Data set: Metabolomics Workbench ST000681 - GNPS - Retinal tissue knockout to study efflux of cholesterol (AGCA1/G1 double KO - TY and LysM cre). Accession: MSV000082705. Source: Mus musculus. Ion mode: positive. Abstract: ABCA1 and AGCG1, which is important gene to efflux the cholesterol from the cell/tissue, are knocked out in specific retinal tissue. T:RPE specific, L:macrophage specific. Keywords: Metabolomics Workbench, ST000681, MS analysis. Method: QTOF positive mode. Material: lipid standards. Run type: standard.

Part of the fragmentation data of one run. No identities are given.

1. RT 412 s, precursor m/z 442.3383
peak_list <- data.frame(mz_array = c(59.051, 117.090, 173.119, 175.133, 203.127, 231.161, 233.174, 235.175, 251.183, 291.220, 327.288, 347.241, 382.247, 382.279, 407.256, 423.259, 425.312, 440.240, 440.295, 442.340),
  intensity_array = c(0.14, 0.06, 0.04, 0.16, 0.07, 0.04, 0.08, 0.09, 0.05, 0.05, 0.04, 0.05, 0.10, 0.05, 0.05, 0.08, 0.56, 0.04, 1.00, 0.44))

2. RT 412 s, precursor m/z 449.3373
peak_list <- data.frame(mz_array = c(59.063, 425.311, 440.286, 440.317, 442.337, 449.340),
  intensity_array = c(1.00, 0.16, 0.09, 0.07, 0.14, 0.47))

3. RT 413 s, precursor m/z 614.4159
peak_list <- data.frame(mz_array = c(175.130, 233.174, 335.126, 369.355, 425.313, 440.280, 440.318, 442.337, 449.259, 449.341, 483.353, 500.382),
  intensity_array = c(0.06, 0.06, 0.06, 0.25, 0.20, 0.08, 0.05, 0.14, 0.04, 1.00, 0.32, 0.54))

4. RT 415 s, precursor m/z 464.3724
peak_list <- data.frame(mz_array = c(74.098, 149.023, 159.069, 171.140, 187.099, 275.190, 289.197, 307.214, 324.198, 324.211, 324.231, 324.331, 361.217, 379.244, 396.203, 396.260, 396.312, 396.330, 396.389, 396.408, 396.426, 447.118),
  intensity_array = c(0.63, 0.20, 0.04, 0.04, 0.05, 0.04, 0.06, 0.07, 0.04, 0.06, 0.14, 0.26, 0.04, 0.13, 0.08, 1.00, 0.05, 0.09, 0.04, 0.05, 0.04, 0.04))

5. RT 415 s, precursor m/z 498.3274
peak_list <- data.frame(mz_array = c(87.045, 149.022, 165.086, 171.136, 175.129, 203.130, 289.192, 324.214, 324.326, 379.234, 396.208, 396.255, 396.308, 396.348, 396.411, 463.385, 464.256, 464.317, 464.351, 464.381, 481.288, 498.329),
  intensity_array = c(0.16, 0.10, 0.10, 0.10, 0.09, 0.12, 0.11, 0.11, 0.18, 0.14, 0.09, 0.98, 0.13, 0.11, 0.14, 0.11, 0.12, 0.10, 0.09, 0.39, 0.09, 1.00))

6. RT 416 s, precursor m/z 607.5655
peak_list <- data.frame(mz_array = c(167.055, 239.105, 261.175, 299.062, 344.972, 396.251, 396.415, 415.044, 463.377, 464.360, 464.384, 481.336, 498.265, 498.341, 498.472, 503.107, 536.155, 536.174, 536.262, 536.334, 536.425, 607.563),
  intensity_array = c(0.04, 0.03, 0.03, 0.23, 0.04, 0.18, 0.07, 0.09, 0.03, 0.07, 0.08, 0.03, 0.03, 0.69, 0.03, 0.09, 0.18, 0.11, 0.06, 0.04, 0.03, 1.00))

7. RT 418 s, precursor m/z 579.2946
peak_list <- data.frame(mz_array = c(301.141, 579.292),
  intensity_array = c(1.00, 0.13))

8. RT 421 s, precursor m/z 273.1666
peak_list <- data.frame(mz_array = c(59.061, 59.070, 273.169),
  intensity_array = c(0.03, 0.03, 1.00))

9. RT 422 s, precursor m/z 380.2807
peak_list <- data.frame(mz_array = c(57.036, 59.059, 60.083, 102.127, 115.069, 149.025, 195.121, 231.163, 251.051, 256.263, 273.126, 273.167, 380.278),
  intensity_array = c(0.03, 0.05, 0.10, 1.00, 0.06, 0.12, 0.04, 0.03, 0.03, 0.12, 0.03, 0.77, 0.20))

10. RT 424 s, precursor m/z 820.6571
peak_list <- data.frame(mz_array = c(184.073, 579.533, 601.517, 725.511, 762.601, 784.584, 820.656),
  intensity_array = c(0.13, 0.04, 0.07, 0.09, 1.00, 0.29, 0.25))

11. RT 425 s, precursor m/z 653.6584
peak_list <- data.frame(mz_array = c(102.128, 264.268, 534.525, 552.532, 552.555, 558.422, 558.542, 590.487, 653.661),
  intensity_array = c(0.09, 0.09, 0.20, 0.08, 0.03, 0.07, 0.49, 1.00, 0.10))

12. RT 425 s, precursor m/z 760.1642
peak_list <- data.frame(mz_array = c(184.074, 264.268, 534.522, 541.392, 552.533, 558.428, 558.545, 590.408, 590.491, 653.484, 653.653, 683.444),
  intensity_array = c(0.05, 0.19, 0.41, 0.04, 0.20, 0.11, 0.44, 0.03, 1.00, 0.04, 0.34, 0.04))

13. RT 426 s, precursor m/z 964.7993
peak_list <- data.frame(mz_array = c(413.266, 574.517, 590.490, 964.793),
  intensity_array = c(0.22, 1.00, 0.07, 0.61))

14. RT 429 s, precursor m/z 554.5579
peak_list <- data.frame(mz_array = c(264.269, 265.272, 266.275, 283.283, 518.520, 536.532),
  intensity_array = c(0.21, 0.32, 0.17, 0.04, 0.10, 1.00))

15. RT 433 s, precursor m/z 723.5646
peak_list <- data.frame(mz_array = c(264.268, 534.524, 552.534, 580.538, 581.542, 582.545, 610.590, 723.565),
  intensity_array = c(0.05, 0.23, 0.04, 0.25, 0.20, 1.00, 0.62, 0.88))

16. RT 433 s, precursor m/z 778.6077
peak_list <- data.frame(mz_array = c(164.008, 579.535, 601.516, 699.490, 720.555, 742.538, 778.609),
  intensity_array = c(0.03, 0.39, 0.17, 0.17, 0.15, 1.00, 0.52))

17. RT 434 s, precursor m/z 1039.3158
peak_list <- data.frame(mz_array = c(59.062, 355.069, 359.027, 371.100, 429.090, 445.120, 503.107, 579.540, 720.551, 742.535, 778.607, 963.257, 998.295, 1039.317),
  intensity_array = c(0.05, 0.11, 0.04, 0.13, 0.10, 0.09, 0.06, 0.05, 0.04, 0.05, 0.08, 0.10, 1.00, 0.68))

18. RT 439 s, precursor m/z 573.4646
peak_list <- data.frame(mz_array = c(59.062, 295.115, 356.293, 383.321, 384.316, 412.353, 425.343, 426.337, 538.501, 556.425, 573.467),
  intensity_array = c(0.20, 0.01, 0.02, 0.01, 0.02, 0.01, 0.01, 0.03, 0.01, 0.02, 1.00))

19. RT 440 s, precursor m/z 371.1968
peak_list <- data.frame(mz_array = c(57.075, 59.062, 59.090, 129.052, 147.064, 198.131, 259.198, 268.978, 355.236),
  intensity_array = c(0.04, 1.00, 0.04, 0.05, 0.11, 0.04, 0.07, 0.10, 0.05))

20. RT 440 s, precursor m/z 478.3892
peak_list <- data.frame(mz_array = c(88.112, 301.143, 413.267, 478.390),
  intensity_array = c(0.72, 0.05, 1.00, 0.23))

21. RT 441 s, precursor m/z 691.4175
peak_list <- data.frame(mz_array = c(301.141, 413.267, 478.389, 691.421),
  intensity_array = c(0.24, 1.00, 0.27, 0.12))

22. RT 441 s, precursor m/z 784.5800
peak_list <- data.frame(mz_array = c(301.141, 413.266, 478.389, 579.536, 601.518, 691.416, 699.490, 725.507, 784.581),
  intensity_array = c(0.06, 0.31, 0.05, 0.22, 0.29, 0.07, 1.00, 0.07, 0.60))

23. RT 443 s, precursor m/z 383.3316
peak_list <- data.frame(mz_array = c(81.070, 149.021, 157.103, 195.119, 279.092, 301.139, 337.207, 337.224, 359.201, 366.264, 380.211, 380.234, 380.274, 380.297, 383.331),
  intensity_array = c(0.03, 0.06, 0.04, 0.08, 0.11, 1.00, 0.05, 0.06, 0.21, 0.56, 0.03, 0.04, 0.15, 0.04, 0.88))

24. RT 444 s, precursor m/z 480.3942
peak_list <- data.frame(mz_array = c(88.111, 89.117, 149.022, 167.034, 203.128, 279.160, 383.326, 391.282, 440.286, 440.319),
  intensity_array = c(0.13, 0.05, 1.00, 0.11, 0.03, 0.16, 0.05, 0.39, 0.21, 0.13))

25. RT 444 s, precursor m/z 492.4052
peak_list <- data.frame(mz_array = c(102.128, 103.095, 149.023, 167.034, 167.988, 173.111, 279.159, 383.340, 391.284, 440.288, 440.329, 440.364, 475.291, 480.210, 480.245, 480.401),
  intensity_array = c(1.00, 0.04, 0.78, 0.07, 0.04, 0.06, 0.15, 0.08, 0.63, 0.22, 0.19, 0.03, 0.06, 0.03, 0.06, 0.20))

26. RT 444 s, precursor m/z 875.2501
peak_list <- data.frame(mz_array = c(59.061, 149.024, 184.071, 279.151, 279.165, 391.288, 440.254, 440.288, 440.325, 440.405, 475.299, 480.265, 480.403, 492.356, 492.405, 716.455, 716.489, 776.486, 776.551, 776.624, 875.255),
  intensity_array = c(0.12, 0.10, 0.39, 0.03, 0.06, 0.41, 0.03, 0.11, 0.09, 0.04, 0.08, 0.06, 0.05, 0.08, 0.17, 0.16, 0.04, 0.03, 0.07, 1.00, 0.59))

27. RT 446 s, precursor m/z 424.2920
peak_list <- data.frame(mz_array = c(101.060, 127.087, 149.022, 159.066, 159.101, 203.132, 205.085, 217.135, 239.151, 309.118, 309.228, 313.139, 313.152, 313.328, 351.251, 396.213, 396.254, 396.276, 396.297, 396.329),
  intensity_array = c(0.08, 0.04, 1.00, 0.04, 0.03, 0.09, 0.10, 0.08, 0.12, 0.04, 0.03, 0.04, 0.24, 0.05, 0.03, 0.04, 0.34, 0.07, 0.05, 0.07))

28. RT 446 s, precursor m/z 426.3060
peak_list <- data.frame(mz_array = c(59.050, 101.059, 133.085, 149.022, 159.065, 167.035, 203.127, 205.085, 210.154, 217.141, 239.144, 279.156, 313.152, 313.333, 396.252, 409.237, 409.281, 409.296, 424.296, 424.357, 424.380, 426.308),
  intensity_array = c(0.16, 0.41, 0.09, 1.00, 0.17, 0.10, 0.12, 0.26, 0.13, 0.26, 0.27, 0.20, 0.09, 0.10, 0.73, 0.13, 0.49, 0.13, 0.32, 0.09, 0.14, 0.51))

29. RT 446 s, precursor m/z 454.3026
peak_list <- data.frame(mz_array = c(101.061, 149.020, 175.137, 205.093, 217.147, 396.261, 396.286, 396.314, 407.333, 409.276, 409.302, 413.261, 413.287, 424.294, 426.253, 426.304, 426.321, 437.275, 449.336, 449.371, 449.399, 454.302),
  intensity_array = c(0.07, 0.08, 0.05, 0.03, 0.05, 0.13, 0.05, 0.05, 0.05, 0.22, 0.05, 0.41, 0.14, 0.09, 0.04, 0.18, 0.09, 0.04, 1.00, 0.08, 0.03, 0.30))

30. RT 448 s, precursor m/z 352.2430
peak_list <- data.frame(mz_array = c(59.051, 74.098, 87.044, 115.075, 149.023, 335.203),
  intensity_array = c(0.03, 0.35, 0.03, 0.04, 1.00, 0.03))
